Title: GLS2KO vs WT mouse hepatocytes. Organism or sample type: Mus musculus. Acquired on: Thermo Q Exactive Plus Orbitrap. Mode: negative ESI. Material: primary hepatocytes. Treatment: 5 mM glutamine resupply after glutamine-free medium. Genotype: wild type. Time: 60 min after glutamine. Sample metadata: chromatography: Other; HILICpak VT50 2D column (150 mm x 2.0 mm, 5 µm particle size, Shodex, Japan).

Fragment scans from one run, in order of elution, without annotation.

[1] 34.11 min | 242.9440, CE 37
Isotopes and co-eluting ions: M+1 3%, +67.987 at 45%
m/z	intensity
118.967	15
146.962	59
174.957	100
215.065	3

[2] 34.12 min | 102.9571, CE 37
m/z	intensity
72.416	100
94.903	75
95.823	81

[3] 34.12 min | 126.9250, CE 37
m/z	intensity
126.905	100
127.049	1

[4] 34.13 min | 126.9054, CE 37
m/z	intensity
126.905	100

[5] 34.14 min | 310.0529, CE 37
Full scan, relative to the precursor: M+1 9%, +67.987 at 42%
m/z	intensity
95.102	40
102.056	100
170.044	55
174.077	95
174.121	45

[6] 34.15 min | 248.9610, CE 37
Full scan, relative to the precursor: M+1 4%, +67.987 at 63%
m/z	intensity
55.186	5
55.650	6
95.861	6
98.949	23
112.986	100

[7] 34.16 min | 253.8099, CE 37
m/z	intensity
103.805	8
126.905	100
127.852	9
152.248	8
253.811	70

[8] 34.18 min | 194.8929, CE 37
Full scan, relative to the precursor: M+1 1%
m/z	intensity
126.905	100
194.893	4

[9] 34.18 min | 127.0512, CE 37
m/z	intensity
126.906	100

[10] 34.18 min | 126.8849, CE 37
m/z	intensity
126.905	100
127.050	1

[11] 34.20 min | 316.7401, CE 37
m/z	intensity
52.697	1
68.193	1
72.616	1
112.986	17
126.905	24
316.740	100

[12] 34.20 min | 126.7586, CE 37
m/z	intensity
126.905	100

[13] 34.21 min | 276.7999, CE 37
m/z	intensity
126.905	100
276.800	86

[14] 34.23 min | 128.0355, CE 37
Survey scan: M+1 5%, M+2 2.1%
m/z	intensity
64.072	15
72.130	35
74.839	15
75.226	18
94.307	15
128.036	100

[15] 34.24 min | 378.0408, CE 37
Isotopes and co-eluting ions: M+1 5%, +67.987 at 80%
m/z	intensity
71.933	38
112.128	48
112.986	100
170.045	67

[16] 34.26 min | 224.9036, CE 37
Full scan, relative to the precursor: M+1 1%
m/z	intensity
126.905	100
224.904	3

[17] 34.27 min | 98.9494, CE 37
m/z	intensity
71.043	1
72.614	1
82.954	3
98.949	100

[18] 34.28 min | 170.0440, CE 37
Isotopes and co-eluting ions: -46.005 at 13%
m/z	intensity
69.984	8
73.114	8
102.056	100
158.874	7

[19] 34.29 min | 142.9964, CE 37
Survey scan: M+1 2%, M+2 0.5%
m/z	intensity
53.254	5
58.161	5
75.009	100
103.282	6

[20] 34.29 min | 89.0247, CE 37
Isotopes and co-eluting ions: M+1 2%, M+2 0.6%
m/z	intensity
52.361	21
64.400	21
76.742	23
81.553	24
89.025	100

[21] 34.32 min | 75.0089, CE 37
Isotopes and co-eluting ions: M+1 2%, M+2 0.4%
m/z	intensity
72.993	6
75.009	100

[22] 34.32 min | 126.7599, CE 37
m/z	intensity
126.905	100

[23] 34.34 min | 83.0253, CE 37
m/z	intensity
58.360	13
66.120	12
66.260	13
72.412	16
83.025	100

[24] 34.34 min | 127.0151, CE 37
m/z	intensity
126.905	100
127.050	1

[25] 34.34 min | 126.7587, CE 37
m/z	intensity
126.905	100
127.052	1

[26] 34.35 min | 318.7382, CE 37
m/z	intensity
72.996	3
90.026	3
126.905	21
207.088	2
318.738	100

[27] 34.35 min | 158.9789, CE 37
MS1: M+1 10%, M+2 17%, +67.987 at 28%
m/z	intensity
102.989	63
123.835	13
127.968	17
130.984	100

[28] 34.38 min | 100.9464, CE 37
m/z	intensity
62.819	2
65.703	3
67.906	3
72.637	4
94.940	3
100.946	100

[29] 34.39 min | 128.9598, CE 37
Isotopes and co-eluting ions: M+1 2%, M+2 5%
m/z	intensity
69.941	100
94.302	89
95.239	73
112.698	82

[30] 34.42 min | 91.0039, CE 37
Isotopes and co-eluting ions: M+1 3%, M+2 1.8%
m/z	intensity
59.298	68
63.552	75
72.562	100

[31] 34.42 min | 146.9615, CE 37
m/z	intensity
54.837	89
63.730	80
78.262	100

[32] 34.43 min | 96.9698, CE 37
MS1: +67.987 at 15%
m/z	intensity
54.397	8
66.433	8
72.205	9
73.998	9
78.959	100

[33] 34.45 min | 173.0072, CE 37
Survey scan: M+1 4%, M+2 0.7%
m/z	intensity
75.009	100
143.105	2
154.948	38

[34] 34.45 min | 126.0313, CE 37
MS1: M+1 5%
m/z	intensity
58.582	60
61.517	57
67.056	62
72.563	100
80.405	54
82.951	59
126.032	84

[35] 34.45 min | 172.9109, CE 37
m/z	intensity
62.965	2
74.947	2
75.009	100
154.948	32

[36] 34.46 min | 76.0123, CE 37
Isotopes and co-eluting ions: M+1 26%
m/z	intensity
50.188	13
59.507	12
61.798	13
67.129	11
70.780	27
70.785	80
73.214	13
76.012	100

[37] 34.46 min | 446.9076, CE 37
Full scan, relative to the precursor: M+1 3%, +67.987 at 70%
m/z	intensity
127.872	8
146.962	23
174.957	100
191.154	8
242.944	19
386.168	9

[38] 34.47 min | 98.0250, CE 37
m/z	intensity
58.113	100
60.715	83
61.273	90

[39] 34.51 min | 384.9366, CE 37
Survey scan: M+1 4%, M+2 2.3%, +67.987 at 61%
m/z	intensity
112.986	100
114.085	12
169.143	12
272.749	12
274.134	10

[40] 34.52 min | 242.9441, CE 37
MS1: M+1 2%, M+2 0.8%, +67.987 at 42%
m/z	intensity
63.469	3
67.210	3
72.687	5
78.554	4
118.967	23
146.962	69
174.957	100

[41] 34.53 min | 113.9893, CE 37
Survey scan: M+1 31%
m/z	intensity
51.438	52
72.289	100

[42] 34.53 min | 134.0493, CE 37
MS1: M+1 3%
m/z	intensity
52.388	6
56.423	5
71.665	5
73.785	6
107.037	38
116.024	6
134.048	100

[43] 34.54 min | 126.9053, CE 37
m/z	intensity
126.905	100

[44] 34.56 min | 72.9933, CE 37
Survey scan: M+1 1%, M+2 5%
m/z	intensity
50.753	92
58.029	100
62.737	92
65.028	87
72.993	90

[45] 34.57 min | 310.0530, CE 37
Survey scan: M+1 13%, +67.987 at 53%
m/z	intensity
72.967	23
102.057	100
112.986	28
170.045	41
172.013	20
174.078	31

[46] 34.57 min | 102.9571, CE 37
m/z	intensity
59.014	100
60.415	60
65.769	68
90.951	71

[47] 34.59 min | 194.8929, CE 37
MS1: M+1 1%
m/z	intensity
126.905	100
194.894	2

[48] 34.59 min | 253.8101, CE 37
m/z	intensity
91.090	5
92.997	5
97.107	6
126.905	100
253.811	48

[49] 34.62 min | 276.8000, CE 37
m/z	intensity
126.905	100
276.800	96

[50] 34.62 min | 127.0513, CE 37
m/z	intensity
126.905	100

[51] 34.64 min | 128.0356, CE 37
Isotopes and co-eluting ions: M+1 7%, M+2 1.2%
m/z	intensity
50.364	13
54.349	15
68.424	16
71.261	14
72.394	23
117.207	13
128.036	100

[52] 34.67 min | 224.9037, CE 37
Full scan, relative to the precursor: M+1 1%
m/z	intensity
126.905	100
224.904	3

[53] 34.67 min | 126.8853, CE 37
m/z	intensity
126.905	100
127.049	1

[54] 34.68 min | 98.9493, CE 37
m/z	intensity
54.330	1
72.573	2
76.389	1
82.954	5
94.935	1
98.949	100

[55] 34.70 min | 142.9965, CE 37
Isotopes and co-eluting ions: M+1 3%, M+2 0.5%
m/z	intensity
51.379	6
54.186	6
57.700	6
60.837	7
69.433	6
70.548	7
72.611	10
75.009	100
75.615	6
76.738	6
81.643	6
126.889	7

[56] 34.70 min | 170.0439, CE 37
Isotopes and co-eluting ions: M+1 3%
m/z	intensity
65.426	6
68.220	8
72.246	7
72.512	11
72.889	7
78.633	7
97.600	7
102.056	100
120.924	8
151.376	8

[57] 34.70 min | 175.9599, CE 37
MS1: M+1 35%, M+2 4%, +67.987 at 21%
m/z	intensity
52.262	61
60.573	71
63.833	59
72.462	66
88.591	64
88.597	55
141.222	59
141.803	71
147.965	100
154.350	66

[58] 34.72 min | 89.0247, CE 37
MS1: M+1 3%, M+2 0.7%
m/z	intensity
55.918	27
60.147	29
60.749	26
62.868	26
66.481	28
83.415	36
89.025	100

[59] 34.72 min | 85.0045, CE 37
m/z	intensity
51.949	48
64.195	50
67.369	41
78.963	45
85.005	100

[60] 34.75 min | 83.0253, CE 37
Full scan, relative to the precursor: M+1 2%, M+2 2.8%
m/z	intensity
57.021	18
69.279	16
72.749	20
77.150	19
83.025	100

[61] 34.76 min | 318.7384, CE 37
m/z	intensity
85.025	4
124.017	4
126.905	40
151.074	4
293.296	5
314.370	4
318.739	100

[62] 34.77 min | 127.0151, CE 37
m/z	intensity
126.905	100

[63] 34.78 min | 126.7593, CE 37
m/z	intensity
126.905	100
